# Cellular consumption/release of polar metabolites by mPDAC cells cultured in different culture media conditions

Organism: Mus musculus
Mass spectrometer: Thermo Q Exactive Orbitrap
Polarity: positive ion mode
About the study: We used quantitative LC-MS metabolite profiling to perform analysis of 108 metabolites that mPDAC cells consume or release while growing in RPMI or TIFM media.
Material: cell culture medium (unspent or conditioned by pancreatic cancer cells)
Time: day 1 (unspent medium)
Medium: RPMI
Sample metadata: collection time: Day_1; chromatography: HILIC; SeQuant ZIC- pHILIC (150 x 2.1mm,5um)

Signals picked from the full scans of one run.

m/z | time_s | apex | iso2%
121.072 | 562 | 1.5e5 | -
310.311 | 562 | 1.5e5 | -
198.043 | 562 | 1.4e5 | -
413.084 | 562 | 1.2e5 | -
94.053 | 562 | 1.2e5 | -
102.128 | 562 | 1.1e5 | -
121.251 | 562 | 1.0e5 | -
246.135 | 562 | 8.9e4 | -
164.102 | 563 | 3.8e5 | -
248.124 | 563 | 2.8e5 | -
201.137 | 563 | 2.7e5 | -
139.050 | 563 | 2.1e5 | -
638.343 | 563 | 1.3e5 | -
115.990 | 563 | 1.2e5 | -
222.113 | 563 | 1.2e5 | -
86.032 | 563 | 7.3e4 | -
181.100 | 564 | 3.2e5 | -
865.304 | 564 | 2.2e5 | -
469.811 | 564 | 1.6e5 | -
74.244 | 564 | 9.1e4 | -
344.115 | 566 | 4.3e5 | -
184.079 | 566 | 3.6e5 | -
287.220 | 566 | 1.4e5 | -
85.058 | 566 | 1.3e5 | -
166.978 | 566 | 1.2e5 | -
156.089 | 567 | 5.7e5 | -
156.065 | 567 | 3.7e5 | -
95.061 | 567 | 3.7e5 | -
156.104 | 567 | 3.5e5 | -
186.107 | 567 | 3.2e5 | -
156.063 | 567 | 3.2e5 | -
341.048 | 567 | 3.2e5 | -
162.118 | 567 | 2.0e5 | -
668.736 | 567 | 1.9e5 | -
294.448 | 567 | 1.8e5 | -
271.362 | 567 | 1.7e5 | -
86.066 | 567 | 1.6e5 | -
89.217 | 567 | 1.2e5 | -
93.455 | 567 | 1.1e5 | -
156.056 | 568 | 5.3e5 | -
